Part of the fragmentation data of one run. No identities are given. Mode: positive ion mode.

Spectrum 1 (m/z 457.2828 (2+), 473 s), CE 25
small [0-20%]:
109.0896; 113.0570; 117.0920; 123.1181; 155.0684; 156.0708; 177.1081; 200.0971; 201.0733; 269.1111; 416.2812
large [20-100%]:
133.0843; 415.2746; 455.3066

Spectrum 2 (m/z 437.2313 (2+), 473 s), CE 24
small [0-20%]:
117.0885; 122.0667; 122.5660; 131.0670; 134.0869; 137.0594; 155.0698; 435.2146; 437.2269; 697.3488; 741.3790
large [20-100%]:
100.0485; 111.0417; 133.0835

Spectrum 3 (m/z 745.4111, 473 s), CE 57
small [0-20%]:
133.0832; 135.0878; 176.1443; 233.0634; 253.0299; 323.0846; 393.2180; 395.2155; 403.1839; 420.1499; 456.2065; 742.3829; 743.3816
large [20-100%]:
745.4090

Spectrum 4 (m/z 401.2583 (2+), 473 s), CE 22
small [0-20%]:
102.0653; 102.5661; 124.0781; 134.0867; 155.0969; 165.0873; 178.1110; 263.1439; 271.1484; 342.1532; 343.1240; 375.1925
large [20-100%]:
133.0835; 177.1077

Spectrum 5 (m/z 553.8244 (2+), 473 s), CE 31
small [0-20%]:
111.0430; 113.0275; 127.0735; 131.0694; 134.0872; 137.0594; 151.0926; 155.0673; 169.0816; 195.1213; 287.1428; 375.1921
large [20-100%]:
133.0844; 177.1082

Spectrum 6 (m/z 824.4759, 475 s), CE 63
small [0-20%]:
117.0910; 413.2256
large [20-100%]:
111.0510; 125.0607; 129.0500; 133.0838; 155.0684; 173.0875; 264.0589; 285.2557; 301.1568; 395.2385; 431.2440; 702.3863

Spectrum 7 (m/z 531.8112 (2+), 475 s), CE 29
small [0-20%]:
113.0581; 121.0820; 122.0623; 137.0581; 153.0500; 155.0688; 173.0884; 177.1072; 181.0867; 195.1286; 199.0945; 239.1434
large [20-100%]:
111.0418; 133.0854

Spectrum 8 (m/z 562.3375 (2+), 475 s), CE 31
small [0-20%]:
113.0596; 127.0358; 129.0531; 134.0891; 137.0565; 155.0669; 177.1105; 195.1196; 239.1431; 243.1188; 283.1630; 287.1422
large [20-100%]:
111.0426; 133.0846

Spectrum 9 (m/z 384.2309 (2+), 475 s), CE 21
small [0-20%]:
111.0409; 113.0574; 124.0786; 134.0862; 141.0875; 155.0640; 165.0872; 195.1099; 225.0847; 338.9687; 564.2767
large [20-100%]:
102.0688; 119.0469; 133.0838

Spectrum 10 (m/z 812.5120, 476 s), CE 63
small [0-20%]:
203.1445; 587.3416
large [20-100%]:
102.0899; 111.1007; 166.9983; 219.1569; 369.1664; 381.2385; 413.2258; 415.2892; 417.2787; 448.1049; 543.1192; 809.4470

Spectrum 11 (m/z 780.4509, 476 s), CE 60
small [0-20%]:
231.0483; 543.2523
large [20-100%]:
104.1024; 111.0406; 131.0714; 133.0831; 146.9783; 155.0684; 218.9198; 265.0974; 300.2897; 431.2033; 533.1810; 552.9515

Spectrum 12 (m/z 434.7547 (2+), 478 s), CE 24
small [0-20%]:
102.0728; 107.0560; 117.0893; 124.0903; 131.0667; 137.0543; 144.0784; 173.0771; 177.1090
large [20-100%]:
102.0563; 111.0420; 122.0622; 133.0834; 155.0674

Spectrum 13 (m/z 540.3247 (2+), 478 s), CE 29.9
small [0-20%]:
119.0442; 134.0869; 137.0562; 151.0961; 155.0708; 175.0921; 184.0706; 195.1211; 199.0896; 419.2215
large [20-100%]:
111.0424; 113.0581; 133.0835; 177.1099

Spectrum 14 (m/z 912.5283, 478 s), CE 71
small [0-20%]:
137.0542
large [20-100%]:
111.0419; 114.0590; 145.0275; 299.2334; 330.9492; 350.0694; 437.2592; 438.2587

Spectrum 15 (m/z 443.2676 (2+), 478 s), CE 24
small [0-20%]:
102.0655; 105.0408; 134.0874; 155.0656; 166.0843; 199.1423; 219.1159
large [20-100%]:
111.0422; 113.0552; 122.0638; 125.0560; 129.0518; 133.0839; 177.1115

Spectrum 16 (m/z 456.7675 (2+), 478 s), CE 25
small [0-20%]:
100.0489; 111.0413; 113.0572; 122.0642; 122.0790; 131.0679; 146.0951; 155.0675; 166.0871; 177.1110; 195.1181; 415.2770; 416.2770
large [20-100%]:
133.0841

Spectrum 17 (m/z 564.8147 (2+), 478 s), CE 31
small [0-20%]:
111.0422; 113.0573; 131.0687; 137.0568; 155.0693; 177.1084; 199.0926; 217.1007; 261.1265; 349.1781; 437.2307; 891.4648; 979.5181
large [20-100%]:
133.0845

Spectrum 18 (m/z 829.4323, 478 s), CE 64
large [20-100%]:
111.0440; 113.0572; 114.0608; 115.0546; 119.0931; 121.0969; 129.0529; 133.0804; 252.1109; 387.2202; 398.2283; 445.2062; 610.7397; 829.4279

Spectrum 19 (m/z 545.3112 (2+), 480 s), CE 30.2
small [0-20%]:
100.0519; 104.1038; 131.0706; 155.0693; 177.1092; 199.0933; 217.0996; 437.2287; 542.7663; 545.3129; 891.4616; 935.4973
large [20-100%]:
111.0418; 133.0841

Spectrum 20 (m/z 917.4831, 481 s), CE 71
small [0-20%]:
127.0588; 157.0731; 177.1035; 211.0209; 486.2440; 519.1470
large [20-100%]:
101.0581; 111.0423; 117.0910; 125.0569; 133.0846; 134.0860; 431.2435; 917.4872

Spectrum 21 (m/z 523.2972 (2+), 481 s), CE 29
small [0-20%]:
113.0621; 125.0931; 184.0665; 215.1336; 503.2375; 547.2615
large [20-100%]:
104.1066; 124.9952; 131.0670; 133.0839; 155.0688; 185.0707; 199.0923; 521.2589

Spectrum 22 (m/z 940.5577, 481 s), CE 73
small [0-20%]:
216.9815; 496.3511; 497.3043
large [20-100%]:
104.1057; 120.0768; 172.1189; 184.0754; 185.0831; 615.0925; 937.5109

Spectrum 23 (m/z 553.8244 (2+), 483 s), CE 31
small [0-20%]:
107.0567; 107.0683; 109.0601; 113.0634; 129.0527; 131.0671; 137.0581; 155.0701; 177.1106; 195.1236; 199.0940; 331.1663
large [20-100%]:
111.0419; 133.0836

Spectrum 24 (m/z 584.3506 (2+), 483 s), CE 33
small [0-20%]:
111.0446; 113.0573; 122.0614; 131.0668; 137.0562; 141.0790; 155.0665; 175.0922; 177.1078; 195.1185; 199.0918; 239.1457; 243.1162
large [20-100%]:
133.0844

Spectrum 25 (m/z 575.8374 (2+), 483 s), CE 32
small [0-20%]:
107.0688; 111.0430; 113.0564; 122.0616; 131.0674; 137.0583; 155.0685; 157.0832; 177.1083; 195.1203; 207.0988; 243.1176; 287.1418
large [20-100%]:
133.0839

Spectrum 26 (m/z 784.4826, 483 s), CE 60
small [0-20%]:
133.1038; 781.4394
large [20-100%]:
111.0406; 133.0838; 139.0716; 173.1301; 202.1861; 287.0945; 294.0484; 435.1293

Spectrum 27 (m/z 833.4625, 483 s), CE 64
small [0-20%]:
104.1021; 113.0602; 133.0837; 321.1219; 366.3201; 484.2439; 524.1975; 558.1974; 652.3234; 789.4331
large [20-100%]:
189.0482; 830.4341; 831.4333; 833.4606

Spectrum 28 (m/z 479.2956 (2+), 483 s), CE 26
small [0-20%]:
112.0787; 123.1158; 148.5276; 155.0661; 173.0792
large [20-100%]:
102.0657; 103.0740; 111.0413; 125.0581; 133.0838; 134.0859; 177.1090; 305.1006; 477.2181

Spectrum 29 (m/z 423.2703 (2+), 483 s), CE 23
small [0-20%]:
102.0665; 124.0798; 131.0673; 133.5867; 134.0860; 136.9194; 146.1055; 159.0753; 177.1074; 207.0936; 305.1008; 341.2623; 697.3448
large [20-100%]:
133.0839

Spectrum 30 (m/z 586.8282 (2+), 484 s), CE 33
small [0-20%]:
111.0422; 113.0586; 115.0545; 131.0667; 137.0585; 151.0947; 155.0680; 177.1106; 195.1199; 199.0942; 243.1185; 437.2279; 979.5139
large [20-100%]:
133.0843

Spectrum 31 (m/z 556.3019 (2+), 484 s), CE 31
small [0-20%]:
113.0580; 125.0578; 131.0685; 137.0574; 151.0931; 155.0681; 177.1092; 195.1191; 199.0938; 243.1196; 287.1446; 979.5143
large [20-100%]:
111.0423; 133.0838

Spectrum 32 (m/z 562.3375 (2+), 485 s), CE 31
small [0-20%]:
103.0357; 113.0566; 131.0669; 137.0587; 151.0923; 177.1089; 199.0928; 239.1434; 243.1190; 283.1668; 287.1453
large [20-100%]:
111.0429; 133.0838; 155.0685

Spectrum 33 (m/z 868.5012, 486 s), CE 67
large [20-100%]:
115.0500; 187.0928

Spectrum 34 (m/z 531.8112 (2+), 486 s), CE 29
small [0-20%]:
109.0635; 111.0439; 115.0731; 121.0628; 125.0650; 131.0652; 134.0879; 155.0656; 156.0752; 165.0873; 243.1153; 269.1332; 277.2167
large [20-100%]:
133.0840

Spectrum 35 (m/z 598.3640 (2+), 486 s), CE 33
small [0-20%]:
102.0655; 103.0358; 107.0688; 111.0414; 115.0725; 127.0712; 131.0681; 134.0900; 155.0715; 177.1129; 195.1423; 283.1675; 287.1625
large [20-100%]:
133.0838

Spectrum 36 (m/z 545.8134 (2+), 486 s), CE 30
small [0-20%]:
104.1058; 137.0582; 177.1072; 184.0689; 189.0856; 195.1217; 199.0952; 221.1326; 241.1193; 349.1768
large [20-100%]:
111.0423; 113.0579; 133.0841; 155.0684

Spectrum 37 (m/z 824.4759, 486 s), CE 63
small [0-20%]:
101.0771; 128.0665; 135.0417; 137.0581; 395.1485; 413.2259; 431.2016; 564.7905; 816.9922
large [20-100%]:
103.0716; 133.0809; 145.0156; 395.2204; 431.2394

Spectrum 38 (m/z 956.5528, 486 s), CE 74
large [20-100%]:
104.1050; 106.1122; 149.0946; 156.0588; 169.1298; 174.0807; 383.1165; 543.1597; 550.1464; 551.0286; 658.0451

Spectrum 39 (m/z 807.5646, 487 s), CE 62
small [0-20%]:
100.0725; 171.1331; 249.0353; 311.2547; 321.1215; 379.2437; 384.9485; 608.3138; 633.8292; 789.8735; 805.7302
large [20-100%]:
104.1037; 197.1227; 415.2758

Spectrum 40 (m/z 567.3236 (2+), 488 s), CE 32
small [0-20%]:
113.0559; 199.0970; 261.1220; 305.1504; 349.1735; 437.2295; 565.2770; 741.3774; 935.4883; 936.4874
large [20-100%]:
111.0430; 133.0840; 137.0549; 979.5135

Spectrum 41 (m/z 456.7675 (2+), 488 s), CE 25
small [0-20%]:
113.0381; 127.0805; 129.0494; 134.0899; 163.0707; 416.2759; 437.2084
large [20-100%]:
100.0492; 111.0440; 122.0623; 133.0822; 155.0657; 173.0808; 177.1103

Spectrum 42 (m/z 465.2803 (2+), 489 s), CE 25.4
small [0-20%]:
101.0542; 112.0445; 113.0592; 129.0498; 131.0695; 137.0545; 144.0740; 155.0677; 175.0970; 177.1117; 411.2130; 463.2926
large [20-100%]:
111.0424; 133.0840

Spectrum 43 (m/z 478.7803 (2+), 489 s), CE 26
small [0-20%]:
100.0467; 113.0552; 117.0953; 122.0650; 130.0560; 131.0678; 134.0860; 144.0781; 146.0896; 155.0659; 177.1085; 337.2691
large [20-100%]:
111.0421; 133.0846

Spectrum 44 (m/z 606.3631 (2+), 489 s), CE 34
small [0-20%]:
115.0537; 117.0876; 123.0783; 131.0671; 135.0398; 137.0581; 177.1093; 195.1205; 239.1431; 269.1322; 283.1715
large [20-100%]:
111.0418; 133.0835; 155.0660

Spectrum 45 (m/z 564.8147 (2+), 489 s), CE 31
small [0-20%]:
113.0580; 135.0780; 135.5703; 137.0573; 151.0907; 155.0657; 177.1118; 178.1123; 195.1184; 199.0923; 287.1440; 393.2034
large [20-100%]:
111.0430; 133.0839

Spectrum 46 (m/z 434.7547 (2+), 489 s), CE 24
small [0-20%]:
218.1189
large [20-100%]:
100.0490; 111.0480; 119.0819; 129.0511; 133.0830; 134.0835; 145.0968; 155.0677; 173.1261; 177.1070; 195.1185; 433.1960; 433.2445

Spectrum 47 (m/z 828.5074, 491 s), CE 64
small [0-20%]:
414.4371
large [20-100%]:
133.0836; 137.0542; 156.0718; 190.0435; 351.3090; 395.2454; 793.8229; 825.4926

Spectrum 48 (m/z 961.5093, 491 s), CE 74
small [0-20%]:
155.0686; 854.0222
large [20-100%]:
101.0575; 111.0402; 113.0564; 128.0382; 131.0551; 133.0836; 137.0583; 139.0716; 184.0659; 189.0414; 336.8316

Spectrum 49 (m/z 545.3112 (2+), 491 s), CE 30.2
small [0-20%]:
111.0414; 125.0570; 166.0626; 177.1115; 199.0905; 200.1705; 891.4592
large [20-100%]:
104.1050; 105.1170; 131.0669; 133.0839; 137.0567; 184.0696; 185.0731

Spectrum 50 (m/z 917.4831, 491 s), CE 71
small [0-20%]:
109.0598; 113.0565; 119.0496; 131.0714; 155.0706; 396.2261; 461.1965; 608.0217
large [20-100%]:
101.0442; 111.0405; 115.0544; 130.0658; 133.0808; 545.9066

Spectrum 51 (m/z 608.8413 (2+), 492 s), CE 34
small [0-20%]:
111.0425; 113.0568; 115.0546; 134.0872; 137.0570; 155.0690; 175.0926; 195.1193; 199.0952; 243.1181; 437.2278; 481.2539
large [20-100%]:
133.0839; 177.1096

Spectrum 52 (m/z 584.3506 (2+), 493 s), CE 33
small [0-20%]:
111.0430; 113.0579; 125.0562; 137.0585; 144.5753; 155.0703; 173.0750; 184.0708; 195.1183; 199.0945; 243.1201; 439.6600
large [20-100%]:
133.0839; 177.1078

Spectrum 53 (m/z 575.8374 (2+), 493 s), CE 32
small [0-20%]:
101.0549; 111.0424; 113.0602; 131.0666; 137.0574; 155.0708; 175.0975; 177.1075; 195.1180; 199.0938; 221.1352; 231.1066; 287.1597
large [20-100%]:
133.0837

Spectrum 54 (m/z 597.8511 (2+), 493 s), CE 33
small [0-20%]:
107.0526; 111.0424; 113.0588; 131.0670; 132.0725; 133.0561; 137.0602; 151.0955; 155.0725; 177.1124; 199.0925; 239.1441; 331.1664
large [20-100%]:
133.0850

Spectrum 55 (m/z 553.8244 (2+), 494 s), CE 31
small [0-20%]:
125.0598; 137.0458; 137.0583; 151.0786; 155.0687; 179.0965; 184.0707; 199.0918; 243.1136; 243.1291; 551.2916
large [20-100%]:
111.0404; 133.0838; 177.1091

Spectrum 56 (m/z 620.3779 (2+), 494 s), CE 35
small [0-20%]:
110.9898; 131.0667; 134.0867; 155.0681; 155.0823; 175.1430; 186.1175; 209.1093; 243.1186; 265.0013; 589.3043
large [20-100%]:
111.0414; 133.0831; 177.1088

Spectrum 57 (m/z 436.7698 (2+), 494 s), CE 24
small [0-20%]:
105.0289; 110.0659; 122.0604; 124.0774; 135.1131; 137.1358; 345.1974; 393.2194; 435.2126
large [20-100%]:
102.0667; 133.0835; 134.0860; 168.1033; 177.1089

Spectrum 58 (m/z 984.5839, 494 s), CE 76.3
small [0-20%]:
605.0212; 980.5591
large [20-100%]:
201.1577; 395.2160; 487.0913; 981.4983

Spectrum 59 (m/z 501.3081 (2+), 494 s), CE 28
small [0-20%]:
104.1084; 111.0430; 117.0688; 129.0493; 131.0675; 151.0940; 155.0686; 167.0935; 177.1071; 195.1184; 361.2727; 457.2308
large [20-100%]:
133.0838; 134.0872

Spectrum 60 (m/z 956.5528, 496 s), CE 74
large [20-100%]:
321.1157

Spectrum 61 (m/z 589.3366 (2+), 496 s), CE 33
small [0-20%]:
111.0415; 113.0572; 199.0933; 217.0991; 261.1262; 349.1794; 829.4252; 935.4877; 979.5311
large [20-100%]:
133.0844; 155.0686; 393.2042; 437.2297; 586.8217

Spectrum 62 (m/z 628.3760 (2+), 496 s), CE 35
small [0-20%]:
109.0599; 111.0428; 135.0745; 137.0578; 155.0686; 159.0973; 177.1117; 195.1182; 327.1999; 375.1931; 531.1659; 625.3818; 626.3826
large [20-100%]:
133.0844

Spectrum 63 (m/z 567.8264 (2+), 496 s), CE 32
small [0-20%]:
113.0578; 119.0477; 131.0709; 134.0861; 137.0576; 146.9803; 155.0689; 195.1228; 199.0984; 313.1094; 565.2736
large [20-100%]:
111.0434; 133.0842; 177.1121

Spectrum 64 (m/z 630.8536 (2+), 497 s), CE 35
small [0-20%]:
111.0424; 113.0579; 115.0531; 131.0675; 134.0866; 137.0583; 155.0680; 177.1095; 195.1187; 243.1184; 287.1423; 393.2007; 481.2556
large [20-100%]:
133.0838

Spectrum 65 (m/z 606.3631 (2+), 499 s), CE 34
small [0-20%]:
102.0733; 113.0599; 127.0738; 129.0555; 155.0652; 179.0766; 195.1215; 215.1190; 222.1471; 239.1440
large [20-100%]:
111.0417; 131.0706; 133.0842; 177.1100

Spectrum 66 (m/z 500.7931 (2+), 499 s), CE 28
small [0-20%]:
102.5663; 104.1056; 113.0569; 121.0972; 122.0619; 127.0354; 129.0530; 131.0670; 155.0683; 175.0965; 219.1161; 457.2203
large [20-100%]:
111.0431; 133.0833

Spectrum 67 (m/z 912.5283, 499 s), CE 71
large [20-100%]:
216.1205; 233.0645; 277.0915; 483.3017; 484.2685

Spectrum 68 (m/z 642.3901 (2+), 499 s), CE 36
small [0-20%]:
113.0626; 131.0673; 137.0562; 137.0704; 151.0922; 155.0677; 177.1066; 209.0907; 233.0863; 261.1299; 608.3051
large [20-100%]:
111.0423; 133.0837; 134.0859

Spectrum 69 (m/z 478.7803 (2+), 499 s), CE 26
small [0-20%]:
122.0626; 337.2976
large [20-100%]:
102.0655; 111.0430; 111.0770; 121.0985; 124.9979; 133.0837; 155.0679; 307.2766; 337.2693; 338.2719; 449.2051; 476.3068

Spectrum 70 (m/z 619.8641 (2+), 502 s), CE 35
small [0-20%]:
100.0525; 111.0435; 113.0572; 131.0682; 137.0543; 139.0768; 177.1095; 243.1210; 269.1262; 287.1388; 326.8329; 331.2036
large [20-100%]:
133.0835; 155.0672

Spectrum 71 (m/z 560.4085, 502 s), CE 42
small [0-20%]:
104.1034; 119.0475; 142.0219; 159.1103; 234.1872; 257.1512; 299.1327; 349.1751
large [20-100%]:
121.0625; 147.0765; 209.1152; 233.1872; 239.1647; 277.2138

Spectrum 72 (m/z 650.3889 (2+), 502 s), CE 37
small [0-20%]:
100.0513; 111.0420; 113.0567; 115.0540; 131.0660; 137.0558; 137.0680; 147.0566; 155.0674; 195.1183; 239.1438; 283.1683
large [20-100%]:
133.0842; 177.1086

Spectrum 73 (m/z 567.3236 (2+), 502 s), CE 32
small [0-20%]:
121.0849; 131.0670; 151.0895; 199.5920; 228.1991; 507.2889
large [20-100%]:
104.1060; 111.0410; 133.0843; 146.9794; 184.0677; 508.2383; 564.7867; 565.2804

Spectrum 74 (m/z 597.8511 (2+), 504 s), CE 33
small [0-20%]:
103.0746; 111.0432; 113.0571; 115.0839; 127.0731; 137.0581; 151.0934; 177.1071; 238.1590; 239.1435; 331.1698
large [20-100%]:
133.0843; 155.0682; 199.0937

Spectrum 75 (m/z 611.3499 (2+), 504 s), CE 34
small [0-20%]:
107.0750; 113.0576; 137.0550; 155.0692; 177.1075; 199.0885; 217.1072; 393.1999; 481.2551; 525.2812; 979.5209
large [20-100%]:
111.0402; 133.0840; 437.2293

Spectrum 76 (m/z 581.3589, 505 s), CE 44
small [0-20%]:
101.0618; 104.1052; 111.0394; 127.0392; 133.0840; 142.0578; 155.0042; 156.0760; 171.0603; 184.0739; 199.0895; 243.1160; 243.1301
large [20-100%]:
581.3568

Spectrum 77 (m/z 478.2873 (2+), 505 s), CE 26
small [0-20%]:
107.0834; 109.0986; 124.9967; 131.0670; 134.0868; 166.0577; 283.1666; 338.2709; 417.2358
large [20-100%]:
105.0678; 133.0852; 163.0138; 337.2683; 476.3070

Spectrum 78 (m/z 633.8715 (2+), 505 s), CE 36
small [0-20%]:
113.0575; 131.0676; 177.1081; 217.1013; 979.5154
large [20-100%]:
111.0417; 133.0846; 261.1260; 305.1514; 349.1788; 393.2013; 437.2291; 481.2553; 630.8246

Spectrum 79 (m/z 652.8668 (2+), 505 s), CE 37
small [0-20%]:
111.0418; 113.0583; 131.0669; 134.0863; 137.0568; 155.0671; 199.0944; 239.1441; 349.1764; 375.1952; 437.2298; 481.2545
large [20-100%]:
133.0841; 177.1090

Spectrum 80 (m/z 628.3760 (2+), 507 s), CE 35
small [0-20%]:
101.0583; 109.0272; 109.0659; 113.0563; 124.0792; 131.0674; 141.0875; 157.0850; 177.1105; 195.1173; 199.0922; 625.3802
large [20-100%]:
111.0423; 133.0841

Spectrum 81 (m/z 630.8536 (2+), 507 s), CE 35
small [0-20%]:
107.0662; 111.0431; 113.0618; 117.0889; 131.0695; 137.0588; 155.0662; 175.0930; 177.1098; 199.0932; 283.1679; 305.1513; 437.2302
large [20-100%]:
133.0845

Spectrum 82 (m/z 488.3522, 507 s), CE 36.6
small [0-20%]:
115.0323; 119.0437; 122.0652; 147.0804; 148.0847; 149.0943; 159.1190; 233.1845; 233.2037; 277.2113; 437.3771
large [20-100%]:
121.0643; 133.0836; 165.0877

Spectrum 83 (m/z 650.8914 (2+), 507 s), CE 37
small [0-20%]:
113.0575; 115.0545; 131.0675; 134.0860; 137.0573; 155.0664; 157.0866; 175.0937; 177.1092; 239.1462; 243.1149; 287.1410
large [20-100%]:
111.0415; 133.0843

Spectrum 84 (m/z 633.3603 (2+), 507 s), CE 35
small [0-20%]:
113.0573; 131.0689
large [20-100%]:
111.0436; 133.0841; 217.1010; 261.1270; 305.1510; 349.1795; 393.2054; 437.2291; 481.2556; 525.2818; 630.3215; 630.8218

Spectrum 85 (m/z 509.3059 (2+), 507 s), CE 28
small [0-20%]:
100.0493; 102.0649; 105.1137; 113.0563; 177.1082; 503.3342; 507.3615
large [20-100%]:
104.1050; 111.0443; 122.5641; 133.0817; 155.0680; 184.0701; 507.3209

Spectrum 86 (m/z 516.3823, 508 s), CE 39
small [0-20%]:
146.9802; 149.0990; 311.2514; 319.1867
large [20-100%]:
102.0667; 104.1050; 118.0740; 121.0623; 122.0635; 133.0839; 133.0963; 165.0873; 189.1803; 233.1869

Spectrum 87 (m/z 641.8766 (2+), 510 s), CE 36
small [0-20%]:
101.0569; 109.0626; 111.0401; 113.0572; 122.0604; 131.0688; 151.0924; 155.0680; 171.1375; 177.1090; 195.1161; 243.1250; 743.4481
large [20-100%]:
133.0843

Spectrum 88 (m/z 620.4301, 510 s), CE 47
small [0-20%]:
107.0707; 113.0574; 118.0762; 119.0815; 159.1105; 163.1077; 255.1337
large [20-100%]:
111.0427; 121.0635; 133.0849; 137.0560; 155.0661; 233.1855; 277.2102

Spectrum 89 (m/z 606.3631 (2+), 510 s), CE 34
small [0-20%]:
111.0406; 113.0565; 115.0728; 121.0623; 131.0679; 134.0864; 137.0578; 149.0946; 151.0917; 155.0075; 177.1071; 195.1191; 271.2566
large [20-100%]:
133.0845

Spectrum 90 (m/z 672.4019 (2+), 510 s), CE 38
small [0-20%]:
102.0696; 111.0407; 115.0523; 127.0377; 131.0705; 137.0572; 177.1102; 195.1180; 199.1672; 227.1978; 243.1219; 670.4085
large [20-100%]:
133.0835; 669.4099

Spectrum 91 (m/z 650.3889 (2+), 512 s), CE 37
small [0-20%]:
107.0687; 111.0416; 113.0565; 117.0913; 137.0551; 151.0916; 155.0642; 175.0923; 195.1184; 239.1435; 287.1397; 313.1571
large [20-100%]:
133.0839; 177.1088

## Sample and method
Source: Homo sapiens
Acquired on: Agilent 6550 QTOF
Material: follicular fluid
Method: RPLC positive mode
Run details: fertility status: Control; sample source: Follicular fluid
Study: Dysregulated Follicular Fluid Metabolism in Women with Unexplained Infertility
